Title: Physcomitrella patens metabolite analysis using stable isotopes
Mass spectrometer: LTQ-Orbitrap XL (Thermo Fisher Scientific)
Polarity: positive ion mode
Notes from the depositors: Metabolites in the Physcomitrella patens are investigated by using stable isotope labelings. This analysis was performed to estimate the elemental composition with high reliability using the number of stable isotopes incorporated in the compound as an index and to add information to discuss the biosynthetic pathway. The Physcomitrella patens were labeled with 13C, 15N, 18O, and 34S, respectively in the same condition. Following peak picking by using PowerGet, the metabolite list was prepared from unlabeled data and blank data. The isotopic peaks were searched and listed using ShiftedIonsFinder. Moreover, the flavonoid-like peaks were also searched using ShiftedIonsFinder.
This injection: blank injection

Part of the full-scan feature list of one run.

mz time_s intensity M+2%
195.092 2263 3.4e3 -
447.278 2263 3.1e3 -
502.301 2266 5.8e3 -
198.065 2266 5.1e3 -
485.113 2266 4.6e3 -
394.316 2266 4.0e3 -
131.930 2266 3.9e3 -
306.191 2268 4.0e3 -
154.119 2268 3.3e3 -
436.167 2268 3.3e3 -
223.118 2268 3.2e3 -
500.322 2268 3.1e3 -
509.195 2271 4.0e3 -
370.259 2271 3.8e3 -
374.254 2273 1.3e4 -
1125.975 2273 5.0e3 -
436.309 2273 4.0e3 -
304.212 2273 3.9e3 -
394.244 2273 3.8e3 -
444.259 2273 3.8e3 -
1221.992 2273 3.1e3 -
360.202 2276 3.2e3 -
404.207 2279 9.3e3 -
328.248 2279 6.5e3 -
356.280 2281 8.3e3 -
344.280 2281 6.4e3 -
110.522 2281 6.1e3 -
240.181 2281 3.4e3 -
344.207 2281 3.3e3 -
363.292 2284 8.5e3 -
372.319 2284 3.7e3 -
1126.977 2286 3.9e3 -
510.168 2286 3.3e3 -
578.634 2286 3.3e3 -
355.230 2289 7.5e3 -
336.238 2289 4.4e3 -
394.280 2291 3.5e3 -
620.364 2294 1.1e4 -
603.338 2294 1.0e4 -
648.396 2294 5.8e3 -
316.285 2294 4.4e3 -
316.212 2294 4.0e3 -
271.151 2294 3.3e3 -
242.532 2294 3.2e3 -
169.977 2297 1.2e4 -
435.169 2297 4.3e3 -
400.270 2297 4.0e3 -
347.226 2297 3.4e3 -
532.355 2302 7.6e3 -
198.067 2302 5.2e3 -
373.241 2302 4.2e3 -
109.022 2304 4.0e3 -
325.201 2304 3.2e3 -
172.170 2307 1.2e4 -
484.348 2307 6.6e3 -
110.522 2307 5.1e3 -
302.196 2307 5.1e3 -
359.299 2307 5.0e3 -
463.310 2307 3.4e3 -
138.995 2309 8.0e3 -
444.294 2309 5.3e3 -
392.301 2309 3.8e3 -
434.239 2309 3.3e3 -
269.175 2312 4.2e3 -
434.305 2315 4.8e3 -
480.405 2315 3.7e3 -
155.107 2315 3.6e3 -
304.175 2323 3.2e3 -
408.368 2325 9.9e3 -
386.290 2325 7.6e3 -
458.311 2325 4.2e3 -
488.326 2328 8.8e3 -
161.469 2328 3.7e3 -
196.910 2328 3.3e3 -
443.268 2328 3.2e3 -
299.085 2328 3.2e3 -
330.264 2330 1.3e4 -
285.206 2330 3.9e3 -
584.214 2333 4.0e3 -
509.195 2333 3.4e3 -
112.018 2335 1.0e4 -
346.332 2335 4.8e3 -
109.022 2335 3.9e3 -
394.280 2335 3.3e3 -
548.307 2335 3.3e3 -
430.280 2338 7.1e3 -
393.268 2338 3.3e3 -
313.237 2341 3.5e3 -
345.227 2343 1.1e4 -
444.295 2343 5.8e3 -
110.522 2343 4.9e3 -
327.217 2343 4.2e3 -
195.084 2343 3.7e3 -
304.300 2348 1.7e4 -
292.248 2348 1.3e4 -
264.217 2348 6.6e3 -
247.190 2348 6.0e3 -
316.285 2348 5.6e3 -
226.155 2351 3.3e3 -
197.117 2356 3.2e3 -
500.322 2356 3.2e3 -
414.285 2359 3.4e3 -
606.349 2359 3.3e3 -
331.002 2361 7.2e3 -
198.067 2361 4.8e3 -
516.042 2361 3.6e3 -
309.206 2361 3.4e3 -
392.108 2364 7.1e3 -
357.348 2369 1.8e4 -
562.322 2369 3.6e3 -
409.263 2369 3.5e3 -
432.238 2374 9.3e3 -
358.249 2374 5.5e3 -
239.164 2374 3.7e3 -
179.064 2374 3.7e3 -
299.913 2374 3.2e3 -
577.409 2377 1.6e4 -
420.314 2382 1.1e4 -
532.352 2382 7.4e3 -
253.216 2382 3.9e3 -
476.358 2382 3.1e3 -
436.400 2385 1.3e4 -
222.019 2385 4.8e3 -
341.353 2385 4.1e3 -
516.357 2387 1.3e4 -
452.395 2387 5.4e3 -
388.306 2387 5.2e3 -
402.304 2387 5.2e3 -
547.399 2387 4.3e3 -
141.091 2387 3.9e3 -
428.301 2387 3.6e3 -
444.332 2390 3.7e3 -
433.299 2390 3.4e3 -
642.211 2390 3.1e3 -
255.195 2393 7.4e3 -
372.319 2393 3.4e3 -
300.253 2395 1.3e4 -
460.270 2398 5.5e3 -
578.390 2398 5.2e3 -
391.342 2398 4.0e3 -
437.403 2398 3.7e3 -
446.126 2398 3.1e3 -
563.421 2398 3.1e3 -
432.296 2400 1.2e4 -
442.023 2400 4.8e3 -
374.290 2403 1.3e4 -
471.299 2403 8.0e3 -
488.327 2403 5.9e3 -
444.296 2403 5.5e3 -
339.235 2403 4.4e3 -
430.223 2406 7.6e3 -
554.317 2406 4.4e3 -
485.113 2406 4.0e3 -
548.307 2406 3.5e3 -
288.217 2406 3.3e3 -
143.107 2406 3.1e3 -
472.327 2408 4.2e3 -
521.118 2408 3.2e3 -
620.364 2408 3.2e3 -
352.306 2411 9.6e3 -
324.275 2411 8.0e3 -
195.091 2411 4.0e3 -
307.248 2413 1.1e4 -
424.327 2413 7.6e3 -
402.322 2413 5.2e3 -
400.306 2413 4.7e3 -
492.353 2413 3.3e3 -
621.436 2419 1.0e4 -
328.248 2419 3.2e3 -
344.316 2421 8.8e3 -
209.190 2421 6.6e3 -
320.207 2421 4.5e3 -
507.336 2421 3.4e3 -
259.029 2424 5.7e3 -
191.179 2424 4.2e3 -
302.233 2424 4.0e3 -
496.421 2424 3.8e3 -
416.337 2426 4.4e3 -
432.238 2429 4.9e3 -
546.328 2429 4.3e3 -
390.249 2434 1.8e4 -
344.280 2434 3.9e3 -
594.385 2434 3.8e3 -
586.200 2434 3.6e3 -
504.281 2434 3.4e3 -
650.375 2434 3.4e3 -
434.311 2437 5.3e3 -
519.194 2439 3.5e3 -
578.319 2442 4.2e3 -
592.333 2442 3.5e3 -
500.322 2442 3.2e3 -
394.244 2442 3.2e3 -
163.991 2444 1.2e4 -
665.462 2444 1.1e4 -
465.289 2444 3.4e3 -
256.227 2450 6.7e3 -
488.286 2450 4.0e3 -
692.422 2450 3.2e3 -
406.335 2452 1.1e4 -
432.238 2455 5.0e3 -
